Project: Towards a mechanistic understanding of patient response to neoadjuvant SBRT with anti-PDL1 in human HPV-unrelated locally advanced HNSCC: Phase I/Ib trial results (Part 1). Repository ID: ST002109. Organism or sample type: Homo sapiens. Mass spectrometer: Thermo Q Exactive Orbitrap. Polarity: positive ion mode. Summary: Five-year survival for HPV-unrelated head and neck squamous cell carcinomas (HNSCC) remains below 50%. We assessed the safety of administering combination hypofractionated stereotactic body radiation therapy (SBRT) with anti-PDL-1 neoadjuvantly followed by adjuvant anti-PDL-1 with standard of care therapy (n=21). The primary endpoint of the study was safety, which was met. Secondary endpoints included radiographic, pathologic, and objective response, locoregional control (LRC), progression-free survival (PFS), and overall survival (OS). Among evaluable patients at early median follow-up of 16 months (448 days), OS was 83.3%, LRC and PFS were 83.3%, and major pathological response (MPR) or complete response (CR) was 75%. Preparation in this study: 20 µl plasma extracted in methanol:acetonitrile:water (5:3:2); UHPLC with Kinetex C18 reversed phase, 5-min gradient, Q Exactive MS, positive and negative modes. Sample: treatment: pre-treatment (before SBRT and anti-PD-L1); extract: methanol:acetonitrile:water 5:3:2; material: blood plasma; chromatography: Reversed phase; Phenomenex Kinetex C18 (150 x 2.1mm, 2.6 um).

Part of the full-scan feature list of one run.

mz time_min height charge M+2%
143.039 1.08 3.3e5 - -
127.039 1.12 1.3e6 1 10
130.086 1.12 5.3e5 1 -
154.086 1.12 4.2e5 1 -
124.039 1.12 4.1e5 - -
128.071 1.12 3.7e5 1 8
110.060 1.13 6.1e5 1 11
143.034 1.13 5.7e5 1 10
126.055 1.13 4.7e5 1 10
129.055 1.13 4.2e5 - -
152.070 1.14 4.1e5 1 -
166.086 1.19 3.6e6 - -
120.081 1.26 1.8e6 1 -
136.062 1.26 7.7e5 - -
158.003 1.26 4.2e5 - -
90.526 1.31 1.0e6 - -
199.988 1.31 3.7e5 - -
167.089 1.31 3.6e5 - -
158.961 1.37 7.1e5 1 -
99.532 1.37 5.0e5 - -
143.997 1.37 3.4e5 - -
199.069 1.52 8.9e5 1 -
288.003 1.56 4.1e5 - -
187.071 1.71 7.1e6 1 -
346.009 1.71 4.0e6 1 3
371.019 1.71 1.0e6 1 -
337.014 1.71 3.6e5 1 -
331.053 1.71 3.3e5 - -
177.087 1.71 2.6e7 1 1
235.092 1.71 1.2e7 - -
294.101 1.71 8.2e6 - -
315.079 1.71 6.4e6 1 2
159.076 1.71 2.4e6 1 -
130.050 1.71 1.4e6 1 -
102.055 1.71 1.4e6 - -
129.066 1.71 9.5e5 - -
189.087 1.71 8.3e5 - -
195.123 1.71 6.8e5 1 -
113.060 1.71 5.4e5 - -
134.045 1.71 5.1e5 - -
131.082 1.71 5.0e5 - -
554.175 1.71 4.0e5 1 29
638.099 1.71 3.6e5 1 -
247.092 1.71 3.2e5 - -
185.128 1.72 1.7e6 1 -
219.043 1.72 8.7e5 - -
110.020 1.72 3.3e5 - -
293.097 1.73 7.8e7 - -
172.133 1.73 6.5e7 1 -
205.097 1.73 4.8e7 1 -
188.070 1.73 4.4e7 1 1
181.072 1.73 5.9e6 1 -
154.123 1.73 5.3e6 1 -
152.070 1.73 2.9e6 1 -
119.082 1.73 1.6e6 1 -
146.060 1.73 1.2e6 1 -
261.144 1.73 1.2e6 1 -
236.095 1.73 1.1e6 - -
159.092 1.73 1.0e6 1 -
132.081 1.73 7.5e5 - -
239.149 1.73 7.3e5 - -
232.027 1.73 6.7e5 - -
94.046 1.73 6.4e5 - -
118.050 1.73 6.3e5 - -
118.065 1.73 6.2e5 - -
144.081 1.73 5.2e5 - -
137.096 1.73 4.5e5 - -
119.086 1.73 3.1e5 - -
88.040 1.73 3.2e5 - -
318.191 1.74 4.4e5 - -
300.201 1.74 3.9e5 - -
160.060 1.74 1.8e6 - -
295.102 1.74 1.3e6 - -
344.227 1.74 6.3e5 - -
186.539 1.74 4.1e5 - -
81.521 1.74 3.2e5 - -
123.040 1.74 3.2e5 - -
102.034 1.75 1.9e6 - -
246.170 1.75 1.9e6 1 -
111.039 1.75 6.6e5 - -
113.060 1.75 6.5e5 1 -
388.253 1.75 6.0e5 - -
317.056 1.75 3.8e5 - -
227.175 1.75 3.7e5 - -
313.085 1.75 3.3e5 - -
114.092 1.77 6.1e5 1 -
160.133 1.77 3.1e5 - -
265.118 1.77 2.1e6 1 -
195.087 1.78 9.2e6 1 -
243.134 1.78 5.3e5 - -
132.066 1.78 6.8e5 - -
304.212 1.79 5.2e5 - -
180.065 1.80 4.3e5 - -
138.055 1.80 1.3e6 - -
274.092 1.80 4.9e5 - -
121.029 1.80 4.3e5 - -
84.058 1.80 4.2e5 - -
218.211 1.82 3.9e5 - -
286.201 1.83 3.1e6 1 -
213.142 1.83 3.3e5 - -
